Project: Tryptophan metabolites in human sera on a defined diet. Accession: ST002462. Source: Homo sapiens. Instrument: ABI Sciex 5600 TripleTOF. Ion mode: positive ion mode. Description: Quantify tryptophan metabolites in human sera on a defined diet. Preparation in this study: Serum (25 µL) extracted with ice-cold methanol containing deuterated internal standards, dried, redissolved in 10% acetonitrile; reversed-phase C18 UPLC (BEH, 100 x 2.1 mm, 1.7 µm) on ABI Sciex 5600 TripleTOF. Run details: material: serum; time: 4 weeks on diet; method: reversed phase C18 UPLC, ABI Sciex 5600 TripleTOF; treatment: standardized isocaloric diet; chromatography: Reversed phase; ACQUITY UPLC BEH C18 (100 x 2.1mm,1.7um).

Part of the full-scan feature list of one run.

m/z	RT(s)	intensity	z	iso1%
300.182	840	1.6e2	-	-
263.219	840	1.5e2	-	-
251.224	840	1.2e2	-	-
271.216	840	1.1e2	-	-
84.003	840	1.1e2	-	-
241.201	840	1.0e2	-	-
136.074	840	9.2e1	-	-
125.107	840	8.7e1	-	-
415.201	842	6.4e2	-	-
327.291	842	3.4e2	-	-
446.871	842	2.6e2	-	-
419.304	842	1.9e2	-	-
487.414	842	1.6e2	-	-
388.300	842	9.1e1	-	-
363.223	842	8.3e1	-	-
447.338	844	5.0e2	-	-
425.334	844	4.4e2	1	35
454.883	844	3.8e2	-	-
249.211	844	3.0e2	-	-
253.244	844	2.9e2	-	-
431.307	844	2.4e2	-	-
455.387	846	4.9e2	-	-
371.145	846	3.0e2	-	-
432.869	846	2.0e2	-	-
411.382	846	1.9e2	-	-
377.311	846	1.8e2	-	-
355.327	846	1.1e2	-	-
459.351	849	4.5e2	-	-
481.336	849	3.1e2	1	46
276.666	851	5.1e2	-	-
277.211	851	3.6e2	-	-
490.697	853	7.3e2	3	62
276.263	853	5.6e2	-	-
413.832	853	3.2e2	-	-
489.872	853	9.3e1	-	-
263.266	856	7.1e2	-	-
476.020	856	5.8e2	-	-
459.691	856	4.9e2	3	64
269.239	856	4.4e2	-	-
419.365	856	4.4e2	-	-
447.400	856	4.3e2	-	-
381.301	856	4.3e2	-	-
485.379	856	3.8e2	-	-
217.202	856	3.2e2	-	-
396.379	856	3.1e2	-	-
410.851	856	3.0e2	-	-
468.693	856	3.0e2	-	-
476.688	856	2.9e2	-	-
383.337	856	2.8e2	-	-
245.253	856	2.7e2	-	-
403.825	856	2.5e2	-	-
403.317	856	2.5e2	-	-
307.247	856	2.3e2	-	-
483.371	856	2.1e2	-	-
367.342	856	2.0e2	-	-
257.254	856	2.0e2	-	-
283.294	856	1.9e2	-	-
378.871	856	1.5e2	-	-
250.203	856	1.3e2	-	-
350.293	856	1.2e2	-	-
270.310	856	1.0e2	-	-
270.226	856	1.0e2	-	-
417.339	856	9.4e1	-	-
446.664	858	6.1e2	3	84
475.399	858	4.1e2	-	-
108.089	858	3.6e2	-	-
445.012	858	2.6e2	-	-
420.804	858	2.6e2	-	-
473.349	858	2.3e2	-	-
399.825	860	7.3e2	-	-
293.241	860	6.8e2	-	-
412.322	860	6.8e2	-	-
483.911	860	6.6e2	-	-
489.047	860	6.4e2	-	-
305.273	860	6.0e2	-	-
203.187	860	5.9e2	-	-
380.293	860	5.5e2	2	33
449.412	860	5.3e2	-	-
351.292	860	4.9e2	-	-
431.988	860	4.8e2	-	-
261.232	860	4.7e2	-	-
217.127	860	4.0e2	-	-
423.819	860	3.8e2	-	-
124.976	860	3.6e2	-	-
239.264	860	3.4e2	-	-
167.087	860	3.4e2	-	-
98.969	860	3.3e2	-	-
197.172	860	3.1e2	-	-
131.119	860	3.0e2	-	-
167.050	860	2.8e2	-	-
126.972	860	2.7e2	-	-
409.412	860	2.5e2	-	-
115.121	860	2.2e2	-	-
136.124	860	2.2e2	-	-
279.124	860	1.9e2	-	-
143.972	860	1.9e2	-	-
139.124	860	1.8e2	-	-
409.805	860	1.7e2	-	-
173.171	860	1.6e2	-	-
118.096	860	1.6e2	-	-
